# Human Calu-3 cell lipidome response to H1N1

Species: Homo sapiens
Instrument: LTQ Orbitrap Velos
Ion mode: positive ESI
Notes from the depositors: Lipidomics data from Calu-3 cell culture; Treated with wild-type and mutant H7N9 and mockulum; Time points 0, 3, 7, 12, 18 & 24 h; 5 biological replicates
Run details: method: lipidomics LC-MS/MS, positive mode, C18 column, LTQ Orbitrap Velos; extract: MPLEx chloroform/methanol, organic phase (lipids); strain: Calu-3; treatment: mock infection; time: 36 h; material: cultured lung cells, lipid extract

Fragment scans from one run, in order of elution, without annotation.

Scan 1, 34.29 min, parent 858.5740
840.5248 100
184.0340 89
673.6660 56
799.6379 40
841.5518 27
771.6395 26
798.6735 21
822.7833 20
802.5059 20
504.2681 19
598.6884 17
554.3293 13
815.0012 12
503.4594 11
843.1633 11
826.4706 11
547.1470 10
740.6328 9

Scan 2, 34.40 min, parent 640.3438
584.3782 100
583.6865 43
597.0025 33
437.4576 21
493.4565 20
314.2792 20
567.5515 18
543.7851 18
253.1835 16
554.1959 16
327.2335 16
623.1425 15
272.0948 13
577.2131 13
549.1089 13
622.3203 13
308.2613 12
488.1821 12

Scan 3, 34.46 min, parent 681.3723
663.6157 100
664.3694 69
519.1432 57
500.5583 53
662.5631 49
440.9600 48
380.2927 46
536.4593 44
324.0666 37
594.4780 36
327.2784 31
522.5691 29
625.3697 26
590.2818 24
490.3621 23
606.9899 22
569.1696 22
516.3300 22

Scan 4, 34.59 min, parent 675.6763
184.0730 100
185.0758 10
589.3246 8
522.1530 7
303.3393 7
504.7057 7
114.9988 6
208.0327 6
248.7895 6
383.4480 6
226.9170 6
271.9011 5
390.0694 5
235.2928 5

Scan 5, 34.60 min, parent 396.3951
223.0516 100
241.0624 39
159.0802 13
175.0154 5
205.0393 5
247.9266 5
93.0167 5

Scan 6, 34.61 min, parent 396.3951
223.1014 100
239.0943 43
379.3165 38
386.7848 34
352.1584 30
288.1152 21
378.2944 21
231.0893 17
262.1632 12
312.1590 11
226.1923 10
293.3209 9
308.1991 9
353.1990 8
325.2974 6
336.3403 6
309.3359 6
158.9375 5

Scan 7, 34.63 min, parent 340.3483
323.2854 100
305.2813 46
322.3041 6
284.2574 3
256.3003 3
270.2681 3
303.2603 2
242.2520 2
304.3110 2
199.2126 2
227.2248 2
185.1702 2
213.2159 2
200.1702 2
255.2439 2
228.2195 1
241.2021 1
283.2703 1

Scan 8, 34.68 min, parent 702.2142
184.0730 100
219.1741 67
306.1079 29
339.2882 27
220.0966 21
185.0763 13
133.0858 11
355.0715 9
346.1750 7
582.3499 7
260.1635 6
179.1049 6
364.2576 5
414.6579 4
400.3325 3
263.1024 3
680.1150 3
226.8523 3

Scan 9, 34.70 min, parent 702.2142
683.5636 100
684.8571 73
642.5036 52
512.3089 39
643.5416 26
641.4600 26
690.8784 23
601.8478 22
693.1037 20
644.6441 19
537.6837 17
657.9754 17
513.3485 17
625.7359 17
184.0244 17
473.1863 16
674.0928 16
579.3452 16

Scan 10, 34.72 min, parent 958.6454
621.6069 100
940.5504 40
949.0098 32
949.9668 30
922.6416 28
877.3571 28
872.7627 28
873.7074 26
914.8989 25
896.6396 20
927.6499 19
830.6785 18
885.1348 17
899.3788 17
757.5823 16
391.3586 15
817.6899 13
904.3807 13

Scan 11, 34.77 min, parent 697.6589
599.6017 100
679.4306 88
680.4382 73
655.3734 68
577.5731 51
509.2698 45
641.2869 43
518.4745 35
636.4402 29
637.3112 27
653.2720 27
360.3881 26
640.3563 25
688.1902 24
237.2279 23
335.1221 23
561.5607 23
580.4312 22

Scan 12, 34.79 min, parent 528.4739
511.4359 100
510.3226 86
443.1809 45
482.7306 29
468.3500 24
446.4786 17
465.3660 15
484.3133 14
485.9013 14
512.3451 13
472.3935 12
490.8987 11
493.5261 10
276.1418 10
499.3515 9
471.4400 9
470.3322 9
496.4433 9

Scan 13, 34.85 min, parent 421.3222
149.0228 100
155.0103 79
150.0266 69
151.0275 37
379.3229 35
321.1451 29
109.1010 26
250.2958 20
190.8439 18
328.2159 17
149.0607 17
206.0336 16
150.0836 15

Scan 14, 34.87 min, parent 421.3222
403.2873 100
277.1231 40
276.1085 32
361.2022 32
127.1109 25
385.1950 19
275.2283 15
404.1809 14
155.0770 13
365.2417 11
379.2510 10
321.2092 9
375.3619 9
378.0963 9
362.8409 8
294.0854 6
295.1470 6
291.1355 6

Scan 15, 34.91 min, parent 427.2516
269.1751 100
329.0987 97
427.2550 96
261.0410 91
247.0244 85
178.9847 57
287.1869 26
129.0261 10
409.3839 8
164.9085 6
263.1650 5
367.1218 5
111.0797 5
345.1931 4
411.3482 4
195.0469 4
410.3894 3
343.2326 3

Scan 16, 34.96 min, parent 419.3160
275.0823 100
127.0440 55
293.1414 17
261.0898 15
289.0903 13
141.1199 10
149.0392 6
279.2734 5
113.1230 5
99.1267 3
307.1648 3
273.8010 3
167.1495 1

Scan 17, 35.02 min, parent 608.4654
547.4261 100
552.3427 21
184.0380 20
590.3936 18
550.4266 13
534.3883 12
591.3318 11
548.4435 11
553.2061 10
564.2582 9
495.5214 8
523.1132 7
477.3360 7
168.1803 5
285.0585 5
503.2705 5
180.1918 5
439.1088 5

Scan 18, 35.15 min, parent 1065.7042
1046.2164 100
1023.6493 97
1029.3193 79
958.0560 60
1033.4996 60
585.5969 56
847.5905 55
1031.3329 53
1018.2362 51
309.1677 50
921.6378 47
1047.5609 46
696.4856 45
712.2395 43
721.9238 42
909.2926 39
1036.5885 38
286.9492 37

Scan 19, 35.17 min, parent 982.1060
965.1591 100
963.4832 37
964.5331 35
601.1786 34
501.1902 30
922.9762 30
819.6718 21
937.8666 21
924.6327 18
836.4115 18
919.1554 17
879.6884 16
973.5928 13
883.5081 13
946.8101 12
951.2888 12
715.2894 12
902.3988 12

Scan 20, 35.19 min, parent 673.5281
614.4166 100
613.4206 40
630.2277 38
527.6243 36
637.4811 27
617.3078 25
656.5054 25
620.4775 24
649.2786 21
592.2344 19
433.3038 19
585.1764 18
381.0012 18
301.2888 18
313.1919 18
655.0175 17
663.0604 17
476.3473 16

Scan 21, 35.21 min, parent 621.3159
621.3102 100
509.1852 32
433.1541 27
271.2056 21
279.1145 20
335.1773 15
453.1227 14
223.0517 13
215.1429 11
377.0913 5
565.2469 4
147.1169 4
159.0804 4
243.1742 4
213.1636 4
193.0411 3
244.9974 2
241.1950 2

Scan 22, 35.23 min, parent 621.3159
621.3236 100
565.2538 44
509.2042 20
433.1675 19
335.1705 7
271.1443 5
241.1408 4
453.1940 3
377.1968 3
279.1272 3
295.1677 1
215.0406 1
351.2025 1
239.0548 1
603.6310 1
566.0408 1
159.0954 1

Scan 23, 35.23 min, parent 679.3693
184.0730 100
388.1214 29
185.0764 10
94.1112 5
612.0260 5
428.5102 5
670.7458 5
299.1250 5
399.7959 5
227.1652 4
260.7261 4
253.7916 4
164.8537 4

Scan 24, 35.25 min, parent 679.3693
388.1470 100
660.7090 48
636.7092 26
623.3309 24
661.4381 23
495.4190 22
517.1504 21
184.1696 20
666.4299 20
397.1800 18
646.5036 18
499.0257 13
612.6108 12
662.7244 12
635.3573 11
624.0744 10
476.0786 9
589.6701 8

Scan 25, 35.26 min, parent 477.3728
460.3540 100
459.4472 68
389.1474 22
436.2327 21
458.7520 20
419.1068 18
383.2501 13
462.5120 12
337.3665 12
269.2464 12
468.8156 11
416.9212 11
441.3367 11
382.3277 11
456.1942 10
380.3499 9
283.0938 8
323.1589 8

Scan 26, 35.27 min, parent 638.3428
582.2456 100
526.1821 34
432.1788 13
581.2402 13
393.0865 12
525.1767 10
394.0912 8
337.0230 6
283.2639 5
184.0737 5
431.1762 5
311.2939 4
455.1909 3
344.2306 3
361.8817 3
584.4626 3
107.8773 3
238.9842 2

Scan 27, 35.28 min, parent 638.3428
582.2759 100
581.3032 11
578.5148 5
611.6717 5
592.2807 3
341.1901 3
599.7336 2
561.9993 2
393.9578 2
597.7668 2
556.9116 2
206.1702 2
547.3586 2
524.1942 2
594.0483 2
540.2783 2
460.3003 2
526.2216 2

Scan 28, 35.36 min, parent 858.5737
184.0189 100
771.6290 54
840.8549 53
534.5393 43
673.7412 37
799.5454 34
840.2494 27
815.5403 24
598.5214 23
780.7855 23
760.7675 16
452.3502 15
800.4307 15
795.0942 13
841.4729 13
186.0853 12
207.9800 12
740.6704 11

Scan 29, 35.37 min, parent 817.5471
799.6427 100
459.3066 56
481.2712 53
479.2539 52
507.2925 50
457.3119 29
183.9903 19
758.6804 19
719.5477 16
800.6749 14
632.6163 14
463.3807 13
489.5458 10
557.4769 10
744.5422 10
757.7117 10
401.2952 10
461.3802 9

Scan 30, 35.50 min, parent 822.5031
604.3484 100
386.1341 33
763.5443 7
605.1910 3
804.7247 2
804.1074 2
793.0884 1
